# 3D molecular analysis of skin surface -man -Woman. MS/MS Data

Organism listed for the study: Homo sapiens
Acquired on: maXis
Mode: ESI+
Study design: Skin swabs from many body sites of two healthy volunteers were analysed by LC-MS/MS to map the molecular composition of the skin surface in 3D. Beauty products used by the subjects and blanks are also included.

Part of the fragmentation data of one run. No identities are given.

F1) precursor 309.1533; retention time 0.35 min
strong (>30%): 182.0769 201.0181 204.0594
medium (5-30%): 76.0991 93.0659 106.0456 118.0601 120.0444 132.1013 135.0611 136.0708 142.1232 147.0301 149.0056 150.0153 160.1462 171.1127 173.0207 174.9919 175.1051 180.8976 181.2349 191.0837 206.0511 219.0186 221.0096 221.0311 224.9007 227.0003 229.9720 237.0267 257.0244 265.1552 292.1243 294.0865 303.1258

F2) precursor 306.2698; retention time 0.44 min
strong (>30%): 147.0745 171.8112 175.0739 219.1327 270.1382 288.1475
medium (5-30%): 105.0665 116.0173 118.0645 120.8854 127.0461 129.0643 132.1041 139.0374 146.0836 171.0062 171.1155 175.9753 177.1068 201.1255 219.1608 220.1281 226.8956 229.1190 233.0907 247.0460 249.0360 261.1433 286.1797 304.1801
weak (<5%): 139.8857 230.2468

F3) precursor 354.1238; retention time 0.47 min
strong (>30%): 134.9965 151.9715 158.9851 160.1338 179.0186 214.9542 218.1865 219.1786 251.0046 266.0325 290.0063 306.8965 310.0111 312.0139 351.2830 352.2849
medium (5-30%): 133.9788 195.0152 209.0728 271.1934 310.9814 311.0271 327.2060 337.0145 338.0052 351.0420 352.1352 352.1949

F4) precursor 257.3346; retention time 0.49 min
strong (>30%): 95.0867 135.1653 201.1763 206.0399 217.0099 229.2184 237.1210 239.0553 239.1437 242.1448 243.1366 255.1141 255.7438

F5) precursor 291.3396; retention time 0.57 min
strong (>30%): 160.1305 161.1315
medium (5-30%): 98.9515 132.0625 139.0397 140.0975 160.0573 162.1594 171.1049 175.0630 185.1264 191.0177 226.8925 230.1561 234.0150 250.9518 252.1479 255.1362 268.0175 289.1291 289.2137
weak (<5%): 95.0595

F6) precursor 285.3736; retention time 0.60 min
strong (>30%): 84.0032 96.0417 97.1015 126.9787 128.9866 143.9651 144.1060 163.1491 167.1457 185.1480 223.0573 226.9403 241.9464 242.0299 255.0439 265.2491 268.9760 269.1668 271.2324
medium (5-30%): 266.1411

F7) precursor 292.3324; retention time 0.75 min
strong (>30%): 160.1313
medium (5-30%): 77.0131 107.8793 132.0579 134.8808 142.1161 143.9533 158.9198 161.1366 180.8896 203.0545 205.0242 207.9865 219.1754 237.1025 249.0547 252.9669 273.1990 274.1306 274.2261 274.9911
weak (<5%): 160.2092

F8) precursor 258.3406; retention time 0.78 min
strong (>30%): 92.8818 101.0688 121.0013 125.9852 127.0147 128.9845 135.9413 148.9473 157.1238 214.9803 215.9207 243.1210
medium (5-30%): 187.2007

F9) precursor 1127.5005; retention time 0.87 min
strong (>30%): 139.1546 159.0878 185.0424 188.0662 190.0646 192.0724 195.1762 205.0888 206.0996 209.1157 540.7445 840.3722 845.0394 862.8143 881.9319 922.0203 922.9949 923.9987 924.9848
medium (5-30%): 159.0025 355.0869 397.0612 601.0116 667.9801 803.7368 811.8578 904.6014 922.1125 1037.9420 1041.5735

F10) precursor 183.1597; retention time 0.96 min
strong (>30%): 97.9638 107.9287 117.9540 124.1071 141.9559 143.9961 156.1411 181.0745
medium (5-30%): 95.9695 101.9467 113.9632 118.9372 124.0406 125.9850 126.0811 127.9716 128.9786 136.1129 140.9536 142.9783 149.0419 154.9191 157.1436 159.9673 160.9680 165.0914 170.0704 181.1625

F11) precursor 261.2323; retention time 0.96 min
strong (>30%): 144.0725 179.0955 209.1530 242.0267
medium (5-30%): 132.1698

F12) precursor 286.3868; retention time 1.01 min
strong (>30%): 121.8345 131.1062 164.9128 168.9671 173.1517 176.8791 181.1628 184.1208 205.1867 223.2031 245.0889 269.1329 284.2978
medium (5-30%): 97.9013 172.1138

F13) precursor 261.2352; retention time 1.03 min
strong (>30%): 132.1014 134.9294 136.9175 204.0170 204.0766 215.1292 223.0456 245.0796 259.2560
medium (5-30%): 119.9181 188.0729

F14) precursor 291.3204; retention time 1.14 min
strong (>30%): 160.1341 276.9550 289.1383
medium (5-30%): 98.0905 125.0268 135.8719 160.1540 193.1912 212.9896 229.1161 247.1056 273.2144 289.1735

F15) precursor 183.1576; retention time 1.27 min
strong (>30%): 97.9647 99.0782 100.9327 116.1136 120.9640 139.9585 141.9532 142.9308 142.9570 143.9386 143.9699 155.0678 156.1326 159.9725 181.0465 181.0822
medium (5-30%): 145.9247

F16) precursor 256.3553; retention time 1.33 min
strong (>30%): 163.1442 170.9749 177.9101 195.0319 220.2196 237.2129 238.2161 239.1414 242.0240 254.1616

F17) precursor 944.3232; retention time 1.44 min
strong (>30%): 132.9856 245.8807 305.9245 307.1160 317.8400 439.1295 634.8760 665.9301 716.8231 736.7293 751.3292 758.7650 813.9517 914.6599
medium (5-30%): 229.2273 481.3795

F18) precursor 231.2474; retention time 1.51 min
strong (>30%): 113.9009 115.9637 117.9283 128.9491 128.9868 130.0625 132.0977 135.0959 143.9438 144.8213 145.9273 169.1456 179.1517 179.9088 183.1177 185.1563 187.9202 188.0912 190.9601 191.9706 195.9137 196.0474 197.1187 200.1306 202.1624 210.9153 213.1492 217.8138 228.1862 229.1551 229.2093
medium (5-30%): 144.9626 147.0447

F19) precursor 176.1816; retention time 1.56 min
strong (>30%): 75.0802 138.0328 156.9620 158.0041 158.1160
medium (5-30%): 106.0684 122.8868 130.9947 141.9527 158.9601

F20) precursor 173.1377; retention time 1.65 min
strong (>30%): 125.0133 127.0685 128.0258 128.9830 130.9671 131.9230 132.0019 132.9833 137.0525 139.0444 142.9428 147.9824 150.0689 153.0920 153.9327 153.9574 155.0233 158.0055 158.0731 158.1106 159.1983 165.0021

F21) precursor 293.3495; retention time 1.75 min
strong (>30%): 91.0557 125.0579 160.1318 182.0773 279.1314 289.9149 291.1461 291.2038
medium (5-30%): 93.9763 136.0714 146.9942 158.0232 161.1401 162.8775 203.0519 205.0900 248.1044

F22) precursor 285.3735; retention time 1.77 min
strong (>30%): 112.9684 123.1250 125.0979 129.9740 147.1099 153.1216 155.1771 176.0096 181.1494 188.8707 193.9885 204.0057 205.0871 212.0902 213.1783 215.1059 217.1917 225.1062 226.9526 231.1445 242.0643 243.2391 243.8974 243.9720 244.9427 245.9402 247.2418 249.0298 251.9207 253.9682 265.1393 266.9146 267.1942 269.0840 283.1818 283.2647

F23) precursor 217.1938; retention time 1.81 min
strong (>30%): 128.9801 134.0941 142.1234 144.0705 159.0605 174.9948 175.8751 182.0854 183.0479 187.1573 199.9534 200.9451 205.9201 215.1235
medium (5-30%): 187.0702

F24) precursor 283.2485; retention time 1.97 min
strong (>30%): 139.1055 145.0512 193.0777 195.0818 198.0585 221.0323 221.0886 223.0948 225.1097 229.2093 235.9917 241.2290 242.2655 242.9225 242.9752 246.9646 247.2462 249.1176 265.2494
medium (5-30%): 225.2142

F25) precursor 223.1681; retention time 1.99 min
strong (>30%): 135.0612 139.9611 141.9567 165.0073 165.1556 166.0800 182.9843 183.1232 202.9979 205.1298 207.0536 207.1438 216.8604
medium (5-30%): 149.0567

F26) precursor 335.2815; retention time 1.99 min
strong (>30%): 143.0595 221.0147 231.0537 237.8661 246.0712 246.0993 247.0335 258.0624 287.1432 294.9951 298.1682 305.0692 317.2126 318.1418 319.7907 333.1639

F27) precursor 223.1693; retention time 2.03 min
strong (>30%): 83.0213 111.0289 112.0439 131.0036 132.9765 141.9564 164.9587 165.0098 166.9659 168.9179 181.0288 182.9754 186.0671 200.9928 201.8513 207.0836 218.2250 221.0831
medium (5-30%): 139.9587 151.0725 155.9339 156.0283 174.9973 177.0088 180.1010 183.1096 187.2088 196.0585 197.0517 204.0425

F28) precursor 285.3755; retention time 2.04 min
strong (>30%): 102.9418 125.1268 131.0036 132.9627 135.1167 152.0523 189.1250 218.0517 223.0864 224.0571 247.2493 261.1722 265.1343 275.9390 283.1146 283.1464 283.1816 283.2620
medium (5-30%): 161.0945

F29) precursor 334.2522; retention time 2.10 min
strong (>30%): 123.0498 134.1180 137.0664 164.0373 167.0661 186.0860 187.0835 187.1515 239.0334 239.0796 270.9081 272.0949 277.0902 281.0624 288.1114 314.1788 315.1142

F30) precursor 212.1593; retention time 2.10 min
strong (>30%): 110.9324 113.0212 125.9818 129.9807 133.0865 146.9336 149.0930 155.0678 163.0373 164.0526 170.0083 170.9696 172.9631 173.9589 186.0019 186.0399 189.1330 195.1158 196.1364
medium (5-30%): 179.1036 205.1637
